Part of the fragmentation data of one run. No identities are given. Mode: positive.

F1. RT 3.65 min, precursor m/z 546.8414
MZ	80.0526	87.0421	89.0584	133.0840	166.0872	175.0947	177.1096	178.1174	188.0994	221.1352	265.1657	283.1695	309.1827	545.2897
rel_int	0.148	0.112	1.000	0.837	0.250	0.102	0.579	0.189	0.255	0.347	0.212	0.128	0.094	0.707

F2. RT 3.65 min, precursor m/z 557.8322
MZ	89.0574	90.0606	133.0843	166.0882	177.1093	178.1112	188.1106	210.1153	538.8332	546.8408	549.3182	555.3492	555.8630	557.8365
rel_int	0.605	0.206	1.000	0.250	0.702	0.215	0.241	0.680	0.373	0.276	0.943	0.224	0.268	0.746

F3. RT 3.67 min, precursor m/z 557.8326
MZ	89.0581	133.0852	134.0870	177.1095	188.1016	232.1283	254.1411	276.1492	298.1660	546.8292	547.3396	549.3191	549.8301	557.8339
rel_int	0.476	0.156	0.180	0.407	0.304	0.340	0.240	0.191	0.162	0.220	0.173	1.000	0.200	0.658

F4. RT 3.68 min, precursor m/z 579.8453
MZ	89.0580	133.0855	166.0906	210.1132	221.1347	232.1295	254.1341	560.3400	568.8518	569.3540	571.3269	571.8282	577.3704	579.8423
rel_int	0.497	0.415	0.211	0.123	0.185	0.318	0.167	0.205	0.147	0.209	0.557	0.306	0.207	1.000

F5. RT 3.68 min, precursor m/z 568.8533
MZ	89.0581	90.0616	133.0838	166.0914	175.0959	177.1112	188.1010	210.1158	221.1343	232.1262	265.1636	362.2308	567.3030	568.8556
rel_int	1.000	0.124	0.656	0.177	0.100	0.501	0.109	0.163	0.129	0.107	0.102	0.111	0.778	0.109

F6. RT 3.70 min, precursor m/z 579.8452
MZ	89.0584	124.0803	133.0843	166.0899	177.1114	188.0986	276.1566	339.7280	568.8503	571.3302	571.8336	577.3798	577.8710	579.8475
rel_int	0.436	0.129	0.347	0.209	0.223	0.257	0.288	0.115	0.301	0.553	0.336	0.219	0.219	1.000

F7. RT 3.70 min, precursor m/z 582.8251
MZ	89.0578	131.0682	133.0838	177.1083	221.1361	232.1234	254.1449	571.3265	571.8323	579.8381	580.3057	580.3497	580.8480	582.8281
rel_int	0.182	0.137	0.218	0.271	0.162	0.192	0.235	0.149	0.177	0.374	0.134	0.405	0.157	1.000

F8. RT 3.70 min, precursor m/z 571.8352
MZ	87.0420	89.0579	103.0383	111.9392	131.0667	133.0842	144.0746	166.0829	177.1109	221.1372	232.1257	435.0296	569.3124	571.8366
rel_int	0.269	1.000	0.117	0.126	0.275	0.390	0.183	0.123	0.287	0.278	0.235	0.120	0.246	0.166

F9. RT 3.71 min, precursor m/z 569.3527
MZ	89.0582	102.0721	103.0371	124.0807	125.0938	131.0687	133.0836	146.1008	159.0995	166.0871	221.1402	243.1512	567.3231	567.7966
rel_int	1.000	0.158	0.165	0.152	0.102	0.155	0.932	0.137	0.118	0.186	0.295	0.186	0.401	0.134

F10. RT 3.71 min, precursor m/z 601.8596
MZ	89.0568	133.0829	134.0851	177.1104	210.1161	221.1353	240.1149	295.6859	593.3457	594.3610	599.4042	599.8738	600.2942	601.8540
rel_int	0.265	0.475	0.193	0.213	0.228	0.119	0.099	0.084	0.193	0.205	0.089	0.186	0.121	1.000

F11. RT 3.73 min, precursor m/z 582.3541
MZ	80.0539	89.0576	124.0797	133.0838	155.0974	166.0893	177.1092	199.1249	221.1379	243.1500	265.1615	309.1884	579.8424	580.3429
rel_int	0.088	0.794	0.120	1.000	0.172	0.095	0.565	0.256	0.446	0.159	0.130	0.097	0.130	0.226

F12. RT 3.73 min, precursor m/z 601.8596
MZ	89.0244	89.0571	133.0836	166.0902	177.1100	221.1375	254.1437	582.3762	590.8634	591.3672	593.3529	593.8466	594.3428	599.3937
rel_int	0.156	0.736	1.000	0.198	0.323	0.229	0.174	0.247	0.607	0.146	0.708	0.299	0.181	0.309

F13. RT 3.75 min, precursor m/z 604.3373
MZ	89.0576	102.0640	133.0835	155.0955	177.1106	243.1492	254.1433	538.3530	593.3651	597.8453	601.3298	601.8552	602.3589	604.3399
rel_int	0.760	0.118	0.929	0.228	0.420	0.325	0.151	0.130	0.145	0.198	0.157	0.251	0.124	1.000

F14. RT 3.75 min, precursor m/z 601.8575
MZ	89.0578	102.0671	117.0919	133.0835	155.0978	166.0886	177.1101	199.1205	221.1369	261.1317	265.1576	340.2190	599.3959	601.8608
rel_int	0.907	0.237	0.258	0.622	0.165	0.385	1.000	0.168	0.705	0.168	0.265	0.206	0.244	0.326

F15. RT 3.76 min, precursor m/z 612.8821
MZ	87.0420	89.0578	133.0844	135.0914	144.0791	166.0885	177.1120	188.0981	208.1408	221.1385	230.1489	243.1502	590.8711	611.3318
rel_int	0.139	0.645	1.000	0.173	0.222	0.150	0.343	0.273	0.167	0.178	0.142	0.134	0.139	0.629

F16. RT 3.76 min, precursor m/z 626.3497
MZ	89.0568	247.9267	267.9429	269.9355	477.9946	541.0080	559.0173	615.8595	622.0314	623.0308	623.8717	624.0330	624.3713	626.3503
rel_int	0.064	0.053	0.045	0.043	0.044	0.047	0.050	0.044	0.048	1.000	0.080	0.232	0.099	0.157

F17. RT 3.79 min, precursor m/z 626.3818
MZ	89.0564	133.0837	177.1078	199.1235	221.1386	541.0117	623.0330	624.0378
rel_int	0.059	0.124	0.056	0.050	0.040	0.065	1.000	0.243

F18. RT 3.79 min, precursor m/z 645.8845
MZ	89.0583	133.0831	144.0754	177.1098	188.0978	199.1248	634.9000	635.4015	635.8918	637.3776	643.4169	643.9020	644.0145	645.8828
rel_int	0.387	0.554	0.227	0.245	0.197	0.167	0.413	0.349	0.167	0.558	0.238	0.234	0.636	1.000

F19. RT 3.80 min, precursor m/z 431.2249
MZ	80.0527	89.0582	102.0682	133.0838	146.0651	164.1023	168.0550	177.1126	221.1430	225.0873	270.8722	327.1282	429.2327	431.2242
rel_int	0.042	0.093	0.052	0.162	0.026	0.046	0.028	0.066	0.029	0.029	0.039	0.036	0.033	1.000

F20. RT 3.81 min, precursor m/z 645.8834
MZ	89.0573	133.0834	142.0912	144.0751	155.0973	177.1095	221.1393	243.1513	287.1776	635.3969	637.3724	637.8849	644.0087	645.8873
rel_int	0.548	1.000	0.144	0.210	0.231	0.311	0.281	0.174	0.168	0.222	0.213	0.168	0.404	0.434

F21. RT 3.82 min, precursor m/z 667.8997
MZ	89.0584	133.0834	199.0850	222.1405	237.0668	265.1543	384.2561	623.0310	656.9130	659.3746	659.8855	665.4269	665.9280	667.8976
rel_int	0.240	0.167	0.099	0.109	0.131	0.114	0.116	0.111	0.129	0.167	0.235	0.303	0.126	1.000

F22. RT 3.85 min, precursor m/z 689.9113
MZ	89.0573	111.0666	144.0803	261.1380	265.1609	298.1789	320.1799	538.3488	679.4268	681.3920	686.5012	687.4294	687.9399	689.9177
rel_int	0.466	0.197	0.112	0.122	0.180	0.143	0.180	0.136	0.143	0.541	0.119	0.248	0.398	1.000

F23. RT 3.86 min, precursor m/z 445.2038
MZ	80.0536	89.0584	102.0649	124.0767	133.0856	150.0030	155.0978	177.1058	223.1499	326.9362	356.6884	403.9412	418.6942	445.2007
rel_int	0.087	0.112	0.056	0.125	0.237	0.058	0.127	0.056	0.058	0.056	0.065	0.077	0.056	1.000

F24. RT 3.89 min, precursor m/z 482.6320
MZ	89.0569	102.0669	133.0846	134.0865	144.0728	146.0934	166.0901	177.1107	188.1050	199.1206	210.1156	215.1199	221.1383	265.1629
rel_int	0.828	0.369	1.000	0.254	0.444	0.214	0.208	0.284	0.214	0.338	0.239	0.175	0.211	0.242

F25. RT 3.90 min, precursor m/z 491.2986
MZ	89.0577	102.0652	133.0845	144.0773	155.0963	166.0849	168.1080	177.1109	190.1219	199.1250	210.1141	232.1264	243.1558	489.2294
rel_int	0.855	0.206	0.847	0.113	0.266	0.134	0.164	0.602	0.143	0.338	0.115	0.153	0.121	1.000

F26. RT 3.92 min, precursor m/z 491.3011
MZ	80.0509	87.0405	89.0584	102.0645	124.0766	133.0846	144.0769	146.0889	155.0970	177.1079	199.1196	301.7950	431.2237	489.2313
rel_int	0.161	0.141	0.943	0.365	0.217	1.000	0.207	0.324	0.278	0.532	0.154	0.141	0.144	0.906

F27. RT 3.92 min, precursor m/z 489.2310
MZ	87.0410	89.0580	102.0665	103.0359	103.0760	124.0783	133.0834	146.0887	168.0987	177.1114	217.1032	226.0880	486.7362	489.2279
rel_int	0.097	0.276	0.114	0.128	0.073	0.108	0.422	0.126	0.067	0.276	0.071	0.071	0.077	1.000

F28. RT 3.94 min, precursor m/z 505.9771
MZ	80.0534	89.0580	102.0663	124.0747	133.0848	142.0893	146.0891	151.0670	155.0977	177.1094	199.1229	221.1380	283.1769	310.1912
rel_int	0.416	1.000	0.272	0.303	0.647	0.206	0.119	0.144	0.572	0.975	0.403	0.178	0.141	0.141

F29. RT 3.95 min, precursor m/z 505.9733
MZ	89.0579	102.0695	111.0701	117.0913	123.0555	124.0799	133.0828	177.1141	199.1232	213.7861	221.1345	265.1654	302.8589	504.2314
rel_int	0.401	0.164	0.122	0.178	0.148	0.438	1.000	0.526	0.230	0.132	0.161	0.132	0.141	0.115

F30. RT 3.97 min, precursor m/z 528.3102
MZ	89.0575	90.0601	103.0364	124.0802	133.0830	144.0778	155.0944	166.0852	177.1108	188.1017	211.1088	215.1240	221.1357	528.3034
rel_int	0.375	0.220	0.146	0.130	1.000	0.208	0.152	0.152	0.634	0.262	0.127	0.304	0.135	0.146

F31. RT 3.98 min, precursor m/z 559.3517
MZ	89.0577	133.0830	177.1086	197.1201	215.1262	259.1554	303.1813	523.3110	524.3113	541.3199	542.3273	557.3109	557.6504	559.3458
rel_int	0.110	0.124	0.053	0.051	1.000	0.069	0.052	0.222	0.095	0.104	0.170	0.099	0.089	0.142

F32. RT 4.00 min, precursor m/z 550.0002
MZ	87.0453	89.0577	102.0659	103.0376	124.0806	133.0850	146.0892	155.0968	177.1093	199.1218	218.1016	219.1214	221.1406	243.1509
rel_int	0.187	0.834	0.211	0.129	0.273	1.000	0.118	0.297	0.368	0.359	0.133	0.153	0.194	0.303

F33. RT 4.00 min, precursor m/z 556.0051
MZ	87.0423	89.0592	90.0632	133.0845	155.0991	177.1092	196.0930	215.1258	216.1292	221.1359	243.1365	259.1491	276.1519	541.3193
rel_int	0.186	0.270	0.112	0.647	0.098	0.437	0.095	1.000	0.110	0.236	0.148	0.150	0.129	0.255

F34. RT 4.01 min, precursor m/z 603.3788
MZ	89.0568	177.1101	215.1265	216.1269	259.1531	260.1587	303.1776	347.2032	391.2278	523.3084	567.3401	585.3411	586.3486	603.3737
rel_int	0.072	0.054	1.000	0.116	0.089	0.043	0.073	0.065	0.042	0.050	0.149	0.142	0.063	0.236

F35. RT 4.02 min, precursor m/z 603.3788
MZ	89.0578	133.0869	177.1102	197.1174	215.1256	216.1311	259.1542	303.1736	567.3405	585.3458	586.3574	601.6735
rel_int	0.072	0.067	0.048	0.043	1.000	0.089	0.116	0.052	0.072	0.094	0.040	0.151

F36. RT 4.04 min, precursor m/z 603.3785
MZ	89.0574	117.0884	133.0847	177.1133	188.0959	215.1263	216.1341	281.2145	540.2868	567.3337	601.2624	601.3434	601.6660	603.3839
rel_int	0.224	0.122	0.463	0.173	0.187	1.000	0.405	0.119	0.146	0.146	0.146	0.333	0.136	0.367

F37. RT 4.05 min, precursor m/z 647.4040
MZ	89.0602	133.0839	215.1256	216.1285	241.1433	259.1516	303.1778	304.1819	347.2089	611.3652	612.3683	629.3669	644.0231	647.4078
rel_int	0.075	0.190	1.000	0.225	0.087	0.320	0.309	0.070	0.112	0.076	0.083	0.139	0.066	0.255

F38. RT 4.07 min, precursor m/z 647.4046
MZ	89.0584	133.0855	197.1176	215.1264	216.1280	259.1506	303.1754	463.2472	611.3612	612.3552	629.3798	630.3773	644.0176	647.4125
rel_int	0.093	0.094	0.119	1.000	0.057	0.103	0.188	0.053	0.080	0.055	0.199	0.076	0.048	0.293

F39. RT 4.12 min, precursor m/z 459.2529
MZ	89.0565	132.9803	151.0606	199.1254	223.1617	271.0865	292.0529	332.8766	351.9932	360.1295	362.9779	367.0811	384.1691	459.2509
rel_int	0.087	0.075	0.099	0.054	0.057	0.081	0.069	0.105	0.075	0.060	0.054	0.075	0.105	1.000

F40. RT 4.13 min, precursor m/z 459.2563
MZ	87.0359	153.0435	177.9750	189.0333	196.9067	199.1373	225.0408	275.1060	314.0295	418.9766	419.0969	430.9822	456.7343	459.2559
rel_int	0.125	0.114	0.097	0.114	0.118	0.235	0.104	0.100	0.114	0.163	0.097	0.128	0.128	1.000

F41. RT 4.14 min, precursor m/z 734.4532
MZ	89.0578	107.0831	125.0936	133.0845	215.1276	217.1330	240.8767	259.1542	341.2405	446.0065	544.1852	578.5651	718.4356	734.4589
rel_int	0.270	0.120	0.076	0.249	0.969	0.079	0.079	0.115	0.079	0.107	0.079	0.089	0.084	1.000

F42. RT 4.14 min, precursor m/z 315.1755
MZ	151.0166	194.9085	205.0362	212.2022	249.1420	271.1672	278.9805	279.0967	291.1401	315.1752
rel_int	0.089	0.065	0.059	0.047	0.053	0.074	0.100	0.071	0.056	1.000

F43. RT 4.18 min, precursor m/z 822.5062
MZ	133.0835	215.1270	216.1268	259.1536	303.1757	329.2083	343.8951	420.1302	460.9838	535.3019	787.4556	805.4866	806.4637	822.5120
rel_int	0.168	0.828	0.067	0.168	0.102	0.064	0.055	0.078	0.058	0.066	0.075	0.122	0.056	1.000

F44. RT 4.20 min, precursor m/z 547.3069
MZ	80.0543	89.0564	103.0374	133.0831	164.9249	172.1082	177.1098	199.1232	221.1333	239.1051	317.0447	349.1682	520.3570	547.3083
rel_int	0.107	0.130	0.064	0.278	0.064	0.062	0.249	0.120	0.188	0.062	0.062	0.070	0.070	1.000

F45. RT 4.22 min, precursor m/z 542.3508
MZ	89.0577	133.0856	155.0975	168.1050	190.8750	192.0251	199.1297	200.1366	265.1603	419.2585	507.3103	508.3186	540.3463	542.3522
rel_int	0.452	0.139	0.168	0.087	0.075	0.077	1.000	0.077	0.089	0.082	0.094	0.084	0.079	0.257

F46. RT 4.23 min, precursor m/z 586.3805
MZ	86.0845	102.0651	199.1319	200.1388	210.1145	229.1407	243.1487	316.8490	321.1964	347.6767	375.2391	435.7531	551.3354	586.3848
rel_int	0.100	0.157	1.000	0.225	0.091	0.145	0.122	0.091	0.108	0.103	0.162	0.094	0.174	0.542

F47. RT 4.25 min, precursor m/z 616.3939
MZ	229.9195	245.9381	246.9197	247.9295	248.9149	250.9119	254.9252	288.9295	289.9410	290.9265	349.9630	393.9693	540.0028	616.4009
rel_int	0.414	0.866	0.747	0.704	0.581	0.500	0.398	0.484	1.000	0.387	0.597	0.812	0.817	0.527

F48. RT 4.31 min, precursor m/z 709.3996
MZ	89.0565	146.0870	207.1375	228.1254	229.1356	239.1154	265.0956	470.1827	475.9946	486.9815	596.0488	654.6351	705.4525	709.4047
rel_int	0.061	0.093	0.061	0.061	0.102	0.086	0.061	0.059	0.079	0.057	0.073	0.063	0.086	1.000

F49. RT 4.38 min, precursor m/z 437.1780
MZ	119.0876	129.0659	131.0839	133.0859	155.1032	199.1326	235.1324	323.2218	377.1531	379.1718	402.9476	429.2298	430.4996	437.1716
rel_int	0.094	0.081	0.148	0.084	0.077	0.074	0.135	0.074	0.139	0.077	0.074	0.081	0.090	1.000

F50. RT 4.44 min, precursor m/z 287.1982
MZ	83.0867	87.0414	121.0624	134.0620	135.1163	143.0623	147.0729	165.1676	173.0722	215.1490	230.2114	243.9097	269.1850	287.2014
rel_int	0.099	0.067	1.000	0.067	0.439	0.092	0.070	0.131	0.061	0.080	0.070	0.073	0.229	0.334

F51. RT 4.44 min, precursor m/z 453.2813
MZ	154.0821	157.0585	158.9919	172.0764	174.1397	177.1066	187.0752	220.9051	239.1801	284.1224	323.8407	336.1804	421.2115	453.2801
rel_int	0.073	0.091	0.076	0.088	0.067	0.076	0.085	0.079	0.088	0.094	0.088	0.076	0.088	1.000

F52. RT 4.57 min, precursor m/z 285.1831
MZ	121.0632	122.0643	135.0756	147.0777	147.1140	151.1089	165.1237	173.0933	177.1281	267.1738	285.1820
rel_int	1.000	0.081	0.051	0.051	0.253	0.304	0.041	0.076	0.047	0.260	0.845

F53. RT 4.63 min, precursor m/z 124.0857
MZ	77.0370	83.0568	124.0856
rel_int	0.049	0.124	1.000

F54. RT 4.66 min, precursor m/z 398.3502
MZ	145.1008	169.1204	172.9771	174.1009	213.0887	247.9166	248.9180	296.8479	333.1340	341.2357	347.2459	366.9726	377.4354	396.3102
rel_int	0.579	0.632	1.000	0.658	0.632	0.632	0.658	0.632	0.711	0.684	0.711	0.763	0.632	0.789

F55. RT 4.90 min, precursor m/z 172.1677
MZ	113.0667	130.0632	140.0539	155.1086	172.1658
rel_int	0.085	0.320	0.150	0.068	1.000

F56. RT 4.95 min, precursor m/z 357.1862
MZ	77.0012	81.0674	83.0821	187.0582	192.0897	223.0174	265.0278	321.3813	323.2325	339.2155	355.1489	355.1866	355.2458	357.1870
rel_int	0.045	0.048	0.084	0.039	0.052	0.054	0.058	0.052	0.045	0.037	0.047	0.088	0.172	1.000

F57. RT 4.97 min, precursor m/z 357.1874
MZ	81.0673	175.0739	187.0604	206.1349	213.0854	308.7141	313.1689	321.2262	322.2244	326.0500	337.1217	340.2263	350.6947	357.1866
rel_int	0.022	0.017	0.110	0.017	0.027	0.017	0.024	0.028	0.018	0.025	0.017	0.020	0.025	1.000

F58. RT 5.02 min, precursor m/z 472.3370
MZ	171.1360	172.1389	453.3042	454.3066	470.3307
rel_int	1.000	0.112	0.177	0.042	0.127

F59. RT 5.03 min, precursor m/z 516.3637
MZ	133.0840	171.1358	172.1395	497.3310	498.3347	514.3577
rel_int	0.049	1.000	0.100	0.224	0.061	0.252

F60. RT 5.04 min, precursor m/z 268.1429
MZ	87.0415	127.1111	145.0187	152.0559	161.0625	171.1398	172.1351	181.0359	183.0758	189.0369	190.0473	233.0688	251.0754	268.1428
rel_int	0.070	0.084	0.098	0.115	0.117	0.262	0.094	0.089	0.119	0.115	0.075	0.183	0.171	1.000

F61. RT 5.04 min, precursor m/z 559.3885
MZ	89.0580	133.0844	171.1360	172.1395	541.3571	542.3604	559.3884
rel_int	0.056	0.054	1.000	0.122	0.238	0.064	0.149

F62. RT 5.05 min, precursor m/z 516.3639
MZ	89.0583	171.1361	172.1398	497.3311	498.3365	514.3576
rel_int	0.041	1.000	0.104	0.205	0.042	0.241

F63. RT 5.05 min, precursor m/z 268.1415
MZ	93.0663	99.0793	143.0833	152.0609	171.1138	171.1358	174.0773	189.0379	205.0894	216.0647	233.0691	251.0748	264.0523	268.1411
rel_int	0.048	0.048	0.048	0.045	0.062	0.154	0.052	0.100	0.144	0.054	0.131	0.100	0.074	1.000

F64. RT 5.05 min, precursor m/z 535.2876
MZ	171.1395	253.0499	290.1542	328.7368	363.1636	365.1429	404.2091	412.2879	413.2397	440.2808	479.1836	506.4871	533.2914	535.2855
rel_int	0.107	0.042	0.059	0.047	0.047	0.063	0.042	0.044	0.049	0.044	0.064	0.042	0.373	1.000

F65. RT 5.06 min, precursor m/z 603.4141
MZ	89.0581	133.0836	171.1360	172.1395	585.3842	586.3892	603.4149
rel_int	0.050	0.052	1.000	0.076	0.149	0.045	0.135

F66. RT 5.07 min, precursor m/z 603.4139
MZ	89.0579	133.0840	171.1358	172.1389	177.1095	585.3835	586.3885	603.4136
rel_int	0.054	0.068	1.000	0.104	0.043	0.257	0.075	0.261

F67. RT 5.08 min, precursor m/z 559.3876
MZ	89.0576	133.0842	171.1357	172.1400	541.3586	542.3576	559.3874
rel_int	0.048	0.048	1.000	0.107	0.171	0.055	0.103

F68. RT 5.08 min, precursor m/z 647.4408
MZ	89.0577	133.0834	171.1357	172.1405	629.4131	647.4399
rel_int	0.070	0.067	1.000	0.082	0.110	0.165

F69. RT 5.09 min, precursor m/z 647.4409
MZ	89.0581	133.0830	171.1360	172.1390	629.4112	630.4155	647.4404
rel_int	0.064	0.063	1.000	0.088	0.189	0.063	0.322

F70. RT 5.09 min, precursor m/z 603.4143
MZ	89.0580	133.0838	171.1358	172.1397	585.3852	586.3911	603.4140
rel_int	0.057	0.074	1.000	0.111	0.170	0.051	0.170

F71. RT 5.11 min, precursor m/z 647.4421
MZ	89.0583	133.0840	171.1363	172.1395	629.4124	647.4401
rel_int	0.071	0.053	1.000	0.107	0.130	0.211

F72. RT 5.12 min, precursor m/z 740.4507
MZ	171.1352	172.1423	595.3311	737.5020	740.4484
rel_int	0.033	0.023	0.014	0.015	1.000

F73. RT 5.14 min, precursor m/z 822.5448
MZ	89.0584	133.0838	171.1360	172.1395	177.1113	822.5422
rel_int	0.113	0.133	1.000	0.087	0.047	0.778

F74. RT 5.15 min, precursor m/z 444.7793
MZ	87.0454	89.0572	133.0830	134.0851	166.0914	169.1265	171.1348	172.1424	210.1252	311.1937	375.1576	429.1169	436.2664	444.7730
rel_int	0.058	0.088	0.077	0.058	0.106	0.043	1.000	0.099	0.064	0.052	0.064	0.099	0.143	0.063

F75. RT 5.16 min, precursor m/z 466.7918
MZ	90.0612	127.1102	171.1358	172.1405	206.1698	223.0604	232.1380	307.1685	317.1974	347.1858	349.1928	353.2125	409.1649	409.2049
rel_int	0.046	0.219	1.000	0.071	0.048	0.086	0.076	0.055	0.064	0.095	0.046	0.046	0.060	0.093

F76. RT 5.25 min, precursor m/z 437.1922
MZ	144.0994	155.0963	177.1100	196.9475	371.1421	391.1360	409.1514	412.1314	414.1325	422.1726	432.1312	432.1906	435.2654	437.1913
rel_int	0.034	0.040	0.050	0.039	0.040	0.040	0.050	0.078	0.043	0.035	0.042	0.035	0.115	1.000

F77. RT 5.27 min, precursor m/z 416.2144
MZ	119.0839	120.0882	135.0791
rel_int	1.000	0.122	0.211

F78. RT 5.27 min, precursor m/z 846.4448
MZ	93.0669	119.0845	133.0645	133.0951	135.0776	281.1373	392.0667	415.2116	416.2157	432.2307	437.1932	511.3028	767.3549	843.3486
rel_int	0.096	0.131	0.099	0.099	0.364	0.325	0.119	1.000	0.388	0.352	0.898	0.110	0.104	0.131

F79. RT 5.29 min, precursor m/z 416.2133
MZ	80.9464	103.0493	104.0454	119.0834	120.0880	135.0785	136.0768	147.0566	177.0897	295.1159	341.1954	353.1270	389.1455	391.1347
rel_int	0.057	0.117	0.069	1.000	0.117	0.383	0.049	0.053	0.056	0.048	0.043	0.053	0.044	0.079

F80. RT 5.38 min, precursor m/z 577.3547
MZ	148.9246	185.1341	236.1285	262.1255	266.1618	301.2080	308.1712	393.1185	553.1793	574.3112	574.3777	574.4204	575.3882	577.3505
rel_int	0.086	0.059	0.070	0.075	0.075	0.081	0.070	0.061	0.066	0.061	0.106	0.084	0.093	1.000

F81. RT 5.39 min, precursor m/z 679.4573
MZ	146.0956	168.0737	195.1371	339.2518	357.1483	358.1532	362.2372	371.1603	402.1767	461.2791	556.2098	637.0698	677.3436	679.4619
rel_int	0.068	0.049	0.044	0.053	0.053	0.058	0.043	0.094	0.055	0.055	0.061	0.053	0.060	1.000

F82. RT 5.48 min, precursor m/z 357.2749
MZ	122.0605	150.8878	169.1579	173.1300	191.1394	205.0125	227.1803	249.2182	309.2227	323.8592	327.2352	337.2013	355.2039	355.2553
rel_int	0.479	0.542	1.000	0.958	0.562	0.562	0.625	0.667	0.479	0.479	0.521	0.562	0.750	0.896

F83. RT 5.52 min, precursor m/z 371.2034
MZ	91.0508	110.0575	118.0433	139.0496	178.1053	267.1232	295.0669	317.9941	327.1965	346.2074	347.2055	355.2159	369.3093	371.2017
rel_int	0.030	0.025	0.022	0.030	0.022	0.033	0.026	0.032	0.032	0.040	0.023	0.024	0.025	1.000

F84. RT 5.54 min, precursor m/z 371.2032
MZ	123.0838	133.0882	159.1095	177.1650	182.9674	210.1420	281.1776	302.2513	325.1098	338.9974	348.0050	369.2191	369.3384	371.2000
rel_int	0.144	0.076	0.110	0.086	0.107	0.089	0.082	0.100	0.089	0.089	0.076	0.079	0.096	1.000

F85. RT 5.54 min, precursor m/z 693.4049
MZ	160.0643	245.0835	335.1645	349.1850	357.1389	358.1478	371.1573	513.2737	577.3556	593.2950	689.8928	690.3463	691.3134	693.4092
rel_int	0.141	0.125	0.119	0.166	0.131	0.156	0.216	0.119	0.119	0.116	0.144	0.122	0.184	1.000

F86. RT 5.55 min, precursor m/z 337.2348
MZ	119.0675	175.1347	201.1303	206.0392	219.0163	251.1609	277.1321	277.1694	278.2206	278.2572	321.1152	335.1685	337.2335
rel_int	0.095	0.042	0.036	0.065	0.048	0.080	0.048	0.042	0.053	0.082	0.034	0.059	1.000

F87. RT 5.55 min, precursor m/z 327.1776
MZ	77.0017	91.0526	99.0793	117.0665	144.0499	163.1483	171.0095	189.1593	200.1106	258.2339	268.2253	273.1895	310.2995	327.1757
rel_int	0.061	0.112	0.059	0.124	0.087	0.073	0.068	0.063	0.068	0.061	0.080	0.061	0.073	1.000

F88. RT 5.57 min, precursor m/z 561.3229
MZ	117.0655	143.0866	164.1175	207.1621	222.1414	240.9920	245.1567	261.1853	301.2158	332.6836	365.1541	439.2637	504.0776	561.3277
rel_int	0.079	0.100	0.064	0.060	0.066	0.090	0.068	0.115	0.073	0.066	0.064	0.073	0.064	1.000

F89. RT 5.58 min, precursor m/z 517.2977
MZ	216.1798	218.1349	229.1554	259.1118	278.9268	321.2003	371.1457	374.1689	396.1774	441.0422	457.2692	460.1982	502.2574	517.2977
rel_int	0.071	0.091	0.105	0.082	0.079	0.082	0.145	0.065	0.099	0.074	0.071	0.079	0.071	1.000

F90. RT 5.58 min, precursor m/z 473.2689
MZ	169.1085	222.9645	240.9864	281.1865	369.1425	392.1469	405.1585	409.2248	410.1630	420.3260	423.1735	439.2027	455.2130	473.2714
rel_int	0.088	0.085	0.173	0.091	0.204	0.097	0.299	0.085	0.138	0.088	0.151	0.110	0.094	1.000

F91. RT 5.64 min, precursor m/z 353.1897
MZ	95.0823	147.1112	151.1517	154.0755	165.9775	199.1625	233.1498	293.1700	294.1679	313.1831	331.1895	351.0972	351.2085	353.1894
rel_int	0.034	0.020	0.080	0.029	0.020	0.021	0.050	0.174	0.034	0.038	0.029	0.023	0.022	1.000

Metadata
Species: Homo sapiens
Instrument: maXis impact HD
Sample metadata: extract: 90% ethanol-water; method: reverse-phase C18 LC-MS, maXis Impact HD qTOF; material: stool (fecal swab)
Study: American Gut Phase 1 - Metabolomics
Keywords: human, stool, fecal, metabolome
MassIVE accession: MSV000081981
